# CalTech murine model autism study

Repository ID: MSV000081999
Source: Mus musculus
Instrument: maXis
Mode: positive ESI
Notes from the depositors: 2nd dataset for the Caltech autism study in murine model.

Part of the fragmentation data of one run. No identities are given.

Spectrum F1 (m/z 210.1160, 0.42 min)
83.0881 2
86.0976 28
87.1019 2
107.0727 2
132.0785 7
132.1016 100
133.1037 12
145.0461 3
177.9797 2
187.0016 3

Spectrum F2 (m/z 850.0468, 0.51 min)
159.0258 8
244.9279 8
291.0639 12
296.8819 8
328.9806 7
543.9724 10
563.9697 9
597.1188 8
615.0642 9
675.9779 9
807.9429 16
807.9990 100
808.9965 18
850.0414 36

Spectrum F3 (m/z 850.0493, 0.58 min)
147.9763 8
345.9634 8
454.9093 10
543.9516 8
560.4418 9
564.9839 11
675.9755 9
688.8764 9
732.1108 9
807.3959 9
807.8849 9
807.9980 100
808.9950 23
850.0481 59

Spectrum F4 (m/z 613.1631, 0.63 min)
143.0444 6
177.0325 17
185.0440 8
199.0714 8
211.0260 7
231.0440 37
235.0271 10
291.0583 8
355.0717 14
409.0822 8
484.1153 8
518.0393 6
538.1162 6
613.1547 100

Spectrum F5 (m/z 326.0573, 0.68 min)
84.0468 7
85.0268 6
137.0438 6
176.0187 6
176.0368 7
181.0507 6
182.0627 6
196.1333 6
211.0668 11
212.0692 8
295.0399 6
298.0762 6
303.9623 8
326.0565 100

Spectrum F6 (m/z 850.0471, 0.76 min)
235.0631 5
353.0350 6
434.9595 7
560.8910 6
573.0370 7
591.9244 6
658.8656 7
659.0084 7
675.9830 7
776.9550 6
807.9989 100
808.9819 13
810.0076 8
850.0441 29

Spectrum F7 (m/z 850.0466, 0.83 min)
173.9978 7
307.0431 12
323.9465 7
405.4411 9
414.8566 7
563.9824 10
622.9586 11
675.9753 27
807.4959 9
807.9989 100
809.0115 29
809.8091 12
810.0090 10
850.0580 68

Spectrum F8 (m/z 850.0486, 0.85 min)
291.0554 7
445.0819 5
451.0985 5
456.9001 4
497.3269 5
523.9521 5
596.9235 5
667.4572 6
675.9810 11
693.9814 5
807.9092 7
807.9993 100
809.0018 12
850.0571 42

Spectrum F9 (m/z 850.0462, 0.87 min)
245.9373 8
297.9279 6
299.8568 5
347.1011 5
451.9507 5
455.0032 6
563.9691 7
656.0197 5
675.9725 5
693.9901 7
726.6390 5
808.0016 100
809.0091 17
850.0400 31

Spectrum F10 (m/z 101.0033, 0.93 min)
84.9601 2
88.0227 13
97.0288 3
98.0190 11
101.0028 100

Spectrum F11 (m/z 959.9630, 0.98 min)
213.0060 8
269.1063 10
306.0941 13
353.0117 10
402.4623 9
457.4167 12
520.1039 11
574.4272 9
599.9611 8
678.9873 8
834.1375 9
899.4401 11
957.9832 47
959.9670 100

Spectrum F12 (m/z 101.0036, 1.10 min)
88.0248 6
98.9748 6
101.0030 100

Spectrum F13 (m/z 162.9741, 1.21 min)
84.9604 100
98.9749 21
102.9997 12
116.9293 9
116.9833 6
119.1048 12
119.9721 12
133.9788 8
134.9939 11
140.0027 10
140.0596 11
143.9394 10
143.9992 21
145.0914 10

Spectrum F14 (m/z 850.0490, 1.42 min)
167.9401 7
175.9855 7
291.9385 6
328.9652 9
340.0197 13
379.0963 9
563.9333 7
602.9788 9
667.9151 6
675.9779 16
807.9961 100
808.9153 7
808.9993 30
850.0504 73

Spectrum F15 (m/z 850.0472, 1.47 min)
226.9970 10
250.9112 6
391.9378 12
453.8282 6
555.2992 7
653.8013 9
675.9262 7
675.9745 9
698.6979 7
713.2799 7
808.0068 100
808.3618 8
808.9986 17
850.0364 32

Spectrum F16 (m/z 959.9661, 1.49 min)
272.9427 9
336.9065 17
357.9008 8
404.9562 11
427.9192 10
467.9933 9
469.9295 10
510.9457 14
675.4856 13
677.2596 10
921.9930 9
957.9144 8
958.0090 10
959.9554 100

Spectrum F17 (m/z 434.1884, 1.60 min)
100.9999 7
136.9303 7
138.0527 7
204.1501 6
212.1100 6
252.1289 6
298.8607 6
323.1555 9
350.2173 6
358.9722 6
383.9300 6
384.8851 7
416.1725 7
434.1904 100

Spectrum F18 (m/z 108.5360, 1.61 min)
78.0015 63
90.9479 37
95.0089 88
96.0101 100
105.0116 58

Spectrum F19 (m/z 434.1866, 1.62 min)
146.0263 8
169.0990 16
195.0342 7
201.0726 19
245.0585 10
251.0787 8
292.1461 10
323.1581 8
325.1605 7
361.1519 8
387.4608 9
411.3228 7
432.2035 10
434.1880 100

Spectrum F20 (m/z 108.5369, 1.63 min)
86.0068 60
95.0120 72
97.0304 75
103.9659 28
107.0188 100

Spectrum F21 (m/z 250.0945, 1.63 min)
117.0593 14
119.0351 7
127.0104 17
136.0623 100
136.1131 6
137.0693 14
161.0717 16
172.0768 10
180.9743 12
185.1315 10
221.0917 8
226.9800 7
234.0940 13
250.0954 65

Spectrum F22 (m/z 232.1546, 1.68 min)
85.0284 15
116.0734 1
126.0467 1
147.9598 1
156.0497 1
169.0568 2
173.0799 6
204.0169 1
208.0935 2
208.9769 2
213.0892 1
215.1257 1
224.7998 1
232.1526 100

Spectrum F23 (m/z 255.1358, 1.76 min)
84.0476 17
84.0821 28
86.0967 18
120.0798 26
133.0892 16
148.1110 93
175.0542 17
175.1239 63
192.1519 15
196.9608 21
213.9252 18
237.1230 100
245.1527 16
255.1324 18

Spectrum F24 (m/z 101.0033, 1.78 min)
79.0170 17
88.0246 10
89.0258 6
90.9474 2
95.0095 4
97.0281 19
98.0207 4
101.0034 100

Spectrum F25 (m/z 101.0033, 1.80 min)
76.9976 7
79.0193 12
88.0241 17
95.0105 13
97.0293 10
101.0029 100

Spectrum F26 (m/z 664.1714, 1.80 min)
124.0836 10
177.0322 25
254.0760 15
293.0930 33
346.8491 13
366.1187 12
384.1078 12
437.1473 42
457.1835 9
503.1548 14
537.2335 14
566.1935 44
567.1905 22
664.1617 100

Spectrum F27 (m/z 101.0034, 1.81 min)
79.0171 5
88.0237 31
97.0095 4
97.0307 3
101.0035 100

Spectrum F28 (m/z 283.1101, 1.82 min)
118.0655 7
129.1016 9
143.0686 8
144.0823 11
146.0612 31
159.0927 10
188.0359 5
188.0695 97
189.0758 20
205.0980 100
206.1014 8
240.9977 8
243.9936 6
281.1122 8

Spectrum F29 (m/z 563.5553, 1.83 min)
136.0610 100
175.0509 22
261.1234 23
264.0913 20
395.0095 21
428.0380 34
429.0403 20
507.9977 34
508.9957 23
512.1832 19
526.4974 22
555.0410 19
561.7382 22
563.5605 60

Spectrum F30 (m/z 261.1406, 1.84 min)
79.0205 7
132.1028 38
140.0064 10
145.0293 10
163.0929 8
173.1130 8
175.0818 8
183.0108 8
198.1129 25
207.9791 11
218.1010 7
244.1180 17
247.0499 7
261.1408 100

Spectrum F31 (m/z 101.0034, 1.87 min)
77.9980 6
79.0143 7
86.0028 8
88.0119 7
88.0252 20
88.0908 3
97.0263 5
101.0039 100

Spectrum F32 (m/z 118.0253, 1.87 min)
116.9400 12
117.0002 14
117.0390 9
117.0737 24
118.0859 100

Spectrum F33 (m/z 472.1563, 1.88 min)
114.0988 10
136.0685 11
178.0734 100
181.0351 11
302.0108 11
345.1077 13
379.1218 10
394.0392 10
428.2049 10
464.2276 10
467.5547 11
470.2545 11
470.5615 12
472.1538 88

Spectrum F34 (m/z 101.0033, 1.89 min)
86.0071 8
88.0243 44
89.0007 7
95.0076 15
97.0296 22
101.0042 100

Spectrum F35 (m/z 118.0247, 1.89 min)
90.9502 16
98.9799 27
105.9991 30
116.0041 100
118.0283 24

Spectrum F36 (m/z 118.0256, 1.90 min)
79.0209 64
96.0100 35
99.0793 35
106.9930 24
116.0085 100

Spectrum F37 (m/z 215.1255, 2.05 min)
79.0223 6
84.9864 11
86.0970 5
136.9364 7
146.0084 10
147.0029 5
149.0840 6
155.1363 6
179.9546 6
187.1402 6
193.1129 5
195.0625 6
198.0820 7
215.1253 100

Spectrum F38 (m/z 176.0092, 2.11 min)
98.9905 6
116.0059 21
121.0767 9
128.0418 7
133.0620 5
134.9803 7
135.0015 13
137.0032 11
139.1111 10
142.9994 8
144.9662 8
146.0078 100
147.0043 17
167.0187 8

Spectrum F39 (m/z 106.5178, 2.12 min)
80.5109 100

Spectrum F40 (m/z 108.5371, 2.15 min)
81.0695 69
85.9992 100
97.9889 97
99.9089 91
104.0143 66
104.0353 94
105.0613 31

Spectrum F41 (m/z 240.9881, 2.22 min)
102.0571 12
114.0551 13
134.9796 13
150.0477 15
161.0891 22
162.9718 27
163.1105 11
164.0466 14
172.0894 11
180.9872 100
198.9973 52
199.9939 17
223.1739 13
240.9847 14

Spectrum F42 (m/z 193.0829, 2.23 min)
135.0459 14
138.0217 7
145.0992 13
152.9888 10
169.9941 9
172.9525 10
174.9909 8
176.0862 15
178.0757 10
185.0030 6
193.0821 100

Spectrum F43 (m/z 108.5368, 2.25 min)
76.9994 43
86.0053 100
86.9975 26
98.0154 34
100.9787 39
104.0156 76

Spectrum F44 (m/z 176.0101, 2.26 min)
116.0016 12
116.0733 7
124.0016 13
125.0123 15
126.0370 20
127.0224 12
130.0387 9
146.0066 100
146.1876 8
146.9859 8
150.9701 14
152.0477 9
155.0132 11
155.9995 11

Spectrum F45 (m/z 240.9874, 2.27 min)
84.9583 43
114.0541 22
146.0033 15
146.0600 22
156.0709 18
161.0914 27
162.9666 33
163.1065 27
166.0549 16
180.9852 100
188.0754 20
198.9977 32
217.1104 22
240.9910 47

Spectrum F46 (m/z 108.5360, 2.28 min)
80.9415 47
87.0052 94
95.0311 68
96.0123 82
97.9834 76
98.0135 100

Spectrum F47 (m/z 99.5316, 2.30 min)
86.0022 22
87.0052 100
90.0060 26
95.0071 43
96.0100 39
97.0129 22

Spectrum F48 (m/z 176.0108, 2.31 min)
105.0745 15
116.0036 9
125.0110 13
132.0045 13
132.0432 11
137.0034 11
138.0017 16
145.9277 11
146.0073 100
147.0066 15
147.1200 9
174.0435 7

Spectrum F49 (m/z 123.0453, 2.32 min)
79.0154 15
79.0534 17
81.0192 11
88.0240 33
97.0285 16
105.0319 13
108.0168 14
109.0346 9
115.0378 8
123.0439 100

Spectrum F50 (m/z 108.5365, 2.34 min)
83.9556 31
86.0069 41
87.0046 65
95.0109 100
96.0082 52
97.9700 22
98.0140 57

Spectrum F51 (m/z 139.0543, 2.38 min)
79.0208 100
90.9479 10
99.9516 8
116.0056 24
116.9732 10
117.0003 16
119.0514 7
125.0126 20
125.0765 5
126.0080 26

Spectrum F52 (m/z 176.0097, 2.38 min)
98.9753 6
100.9998 8
110.0620 8
116.0066 24
130.9966 8
134.0685 8
137.0007 12
139.1105 5
146.0066 100
147.0073 9
147.9994 10
154.9390 7
158.0588 13
161.9494 7

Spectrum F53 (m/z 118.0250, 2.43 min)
76.0374 31
94.0093 69
108.0033 87
116.0058 100
118.0277 47

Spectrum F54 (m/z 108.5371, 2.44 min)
87.0053 67
95.0103 100
107.0216 34

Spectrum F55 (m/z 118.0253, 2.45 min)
86.0040 85
116.0068 97
118.0274 100

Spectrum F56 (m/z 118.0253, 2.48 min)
78.0116 24
79.9378 14
86.0031 24
95.0327 23
99.0685 15
106.9990 18
116.0056 100

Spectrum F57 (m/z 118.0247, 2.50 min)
98.9785 15
112.1295 31
113.0902 10
116.0056 100

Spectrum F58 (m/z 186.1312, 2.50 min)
74.9536 13
77.0244 12
127.0951 11
154.9917 15
162.0197 14
162.0889 19
163.1138 100
164.1172 26
172.9577 13
181.1311 14
182.1403 14
184.0538 17
184.0807 15
186.1309 79

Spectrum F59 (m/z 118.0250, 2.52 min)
86.0054 35
109.0234 32
113.0220 21
116.0086 100

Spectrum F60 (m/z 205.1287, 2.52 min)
84.0448 6
109.9519 6
146.0845 6
149.9863 6
161.0950 17
162.1042 6
162.9822 6
163.1069 9
168.9345 6
173.9470 9
177.0186 7
182.9995 6
198.9925 17
205.1290 100

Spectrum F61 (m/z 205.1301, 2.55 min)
97.0288 21
107.1274 11
128.0843 14
147.0672 15
161.0915 17
163.1037 16
164.1090 11
171.0424 10
178.1217 21
180.9825 12
181.9664 15
186.0847 12
203.1030 11
205.1281 100

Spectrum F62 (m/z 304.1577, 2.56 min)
79.0190 14
83.0517 14
130.9950 11
169.0788 11
171.1186 11
191.0844 13
215.0418 15
222.9751 14
226.1804 11
236.9864 11
279.0906 10
281.0244 19
283.1117 18
304.1586 100

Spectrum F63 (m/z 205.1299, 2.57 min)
93.0374 10
98.0590 10
108.0581 9
128.9535 10
130.0345 14
132.0286 10
135.0398 9
161.0945 32
162.1043 19
170.1660 10
172.0427 13
180.9827 25
189.0979 11
205.1314 100

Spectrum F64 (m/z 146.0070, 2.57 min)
115.0569 17
115.9872 13
116.0043 16
117.0107 14
117.0662 11
121.9461 11
121.9644 11
122.0134 19
123.9840 10
125.0083 9
125.0714 11
132.9975 11
137.0032 15
146.0074 100

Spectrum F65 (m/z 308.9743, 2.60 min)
79.0196 19
154.9868 33
163.1111 19
170.9573 29
172.9956 26
188.9656 25
232.9992 24
240.1133 22
248.9692 100
250.9662 22
263.0789 48
264.0840 25
274.0883 21
307.0904 38

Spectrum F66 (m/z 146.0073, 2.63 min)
75.0274 12
79.0227 10
115.0636 11
116.0076 33
117.0049 14
118.0626 9
122.9979 16
125.0126 17
133.0385 11
134.9126 6
135.0822 7
137.0036 10
146.0066 100

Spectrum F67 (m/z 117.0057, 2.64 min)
88.0752 53
89.0392 50
95.0111 58
97.9905 61
98.9771 63
107.0000 92
117.0045 100

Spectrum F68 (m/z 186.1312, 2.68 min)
74.9655 9
76.0327 7
121.0677 6
127.0948 12
140.0353 5
145.1041 17
148.9716 5
162.0099 5
163.0481 6
163.1137 100
164.1148 6
168.9238 5
181.1246 24
186.1291 65

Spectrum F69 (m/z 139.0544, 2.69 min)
79.0218 100
98.9760 10
108.9618 8
112.0697 9
116.0060 54
125.0101 18
125.0834 7
126.0025 11
127.0092 7
127.9918 9

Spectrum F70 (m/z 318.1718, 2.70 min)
97.0109 6
135.1227 6
180.9855 20
183.0092 6
197.0988 6
198.9959 11
205.1007 6
214.1819 11
240.1447 11
240.9873 35
258.1584 8
259.0034 12
272.1715 5
318.1718 100

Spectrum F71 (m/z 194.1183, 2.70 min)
116.9873 8
133.0684 16
135.0452 22
152.0869 13
152.9905 10
188.9954 13
194.1190 100

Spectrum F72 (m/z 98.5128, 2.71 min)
76.9957 11
86.0043 27
86.0213 41
87.0043 100
88.0088 25
90.9477 26
95.0092 25
96.0068 58

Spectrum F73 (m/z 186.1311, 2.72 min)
81.0704 9
93.0386 6
99.0600 6
116.9887 10
118.9444 6
127.0955 7
144.9895 7
145.1036 30
147.0691 6
162.0037 8
163.1150 100
164.1178 19
181.1230 32
186.1303 23

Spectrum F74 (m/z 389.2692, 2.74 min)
133.1028 33
136.9734 42
159.1127 18
216.9830 19
232.9985 62
261.1479 47
287.1349 14
308.9777 35
309.9783 19
326.9845 33
355.2668 26
371.2619 100
372.2656 20
389.2732 51

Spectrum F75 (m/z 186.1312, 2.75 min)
75.0265 11
89.0946 6
94.0808 6
107.0223 5
107.0884 6
127.0953 9
141.0607 6
145.1032 20
159.0166 7
163.1142 100
164.1199 14
181.1289 39
182.1243 8
186.1335 41

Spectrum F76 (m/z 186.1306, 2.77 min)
75.0274 16
84.9577 7
120.0499 6
121.0317 7
127.0905 12
145.1049 29
146.1062 7
154.8522 6
156.0616 5
162.9668 7
163.1148 100
167.1404 5
181.1254 29
186.1302 81

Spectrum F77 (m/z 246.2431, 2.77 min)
79.0210 19
124.0874 13
142.0954 13
151.0699 9
155.1063 13
167.0405 12
172.9549 10
180.9823 14
186.0646 9
186.9298 28
204.9237 10
209.0218 9
221.0288 11
246.2451 100

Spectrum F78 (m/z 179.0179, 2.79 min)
92.0589 8
101.0043 100
102.0088 7
118.9248 7
119.0181 22
119.0506 9
138.0515 7
152.9692 6
166.2061 6
167.9594 6

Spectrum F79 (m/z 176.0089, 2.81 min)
109.9908 12
125.0098 8
133.0650 9
137.0011 19
146.0067 100
147.0049 10
151.9417 6
152.9820 10
170.9971 8

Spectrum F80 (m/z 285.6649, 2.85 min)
81.0704 13
185.1104 13
187.1076 18
197.1060 21
206.1148 22
224.1249 100
233.1322 30
245.1318 13
251.1449 35
260.1489 54
263.1591 13
272.1543 36
272.1787 15
274.1568 18

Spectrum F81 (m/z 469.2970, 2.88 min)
121.1025 35
159.1177 44
355.2644 77
373.2763 38
401.7529 42
419.2705 30
429.2275 53
430.2389 49
431.2794 100
446.2781 51
447.2395 67
457.7829 56
465.2495 96
467.2831 33

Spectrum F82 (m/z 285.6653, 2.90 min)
169.0997 15
180.1025 16
190.0972 19
206.1129 34
215.1195 56
224.1237 50
233.1283 100
242.1414 44
245.1487 14
251.1375 73
260.1453 69
272.1644 51
274.1562 19
283.1630 34

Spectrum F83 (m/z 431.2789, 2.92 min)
119.0867 10
172.9441 10
175.1149 14
185.1356 8
194.9308 8
199.1534 15
215.0396 9
239.1777 9
293.1049 9
294.9300 9
356.2697 13
395.2909 10
429.2638 39
431.2764 100

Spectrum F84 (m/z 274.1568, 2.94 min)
154.9921 33
157.0545 34
197.0475 40
211.0717 36
215.1163 69
224.1242 68
226.1123 32
232.9572 31
233.1302 100
242.1317 39
246.2359 32
263.1494 60
267.9837 38
272.1555 48

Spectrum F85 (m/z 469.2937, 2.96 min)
355.2587 16
410.2535 15
429.2376 16
431.2816 53
437.2720 29
437.7753 11
446.2808 100
446.7814 44
447.2409 54
447.2856 12
448.2456 22
448.7871 13
457.7796 12
467.7812 22

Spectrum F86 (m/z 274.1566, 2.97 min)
85.1042 43
119.0873 39
131.9773 51
161.1320 39
170.1054 38
178.0515 38
185.1380 41
203.2309 53
207.0613 39
212.1670 39
224.1219 100
256.0735 39
260.1536 61
274.1587 68

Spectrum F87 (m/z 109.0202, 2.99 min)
77.9850 58
86.0037 55
95.0139 49
96.0072 36
98.0108 76
99.0087 57
109.0183 100

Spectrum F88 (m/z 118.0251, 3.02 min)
98.0194 52
106.0000 40
109.0225 100
116.0072 75

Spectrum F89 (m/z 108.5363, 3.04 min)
79.0208 48
86.0065 100
87.0064 47
95.0094 31
96.0086 54
100.8891 19

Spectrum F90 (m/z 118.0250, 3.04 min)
105.4975 33
106.5205 34
116.0059 100
116.5048 37

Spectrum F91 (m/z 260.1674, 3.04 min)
81.0702 7
83.0869 7
156.1767 13
180.9801 6
180.9982 5
185.0478 5
196.9564 8
214.1650 11
215.1712 10
219.0630 6
220.0966 5
237.9101 5
243.1449 10
260.1659 100
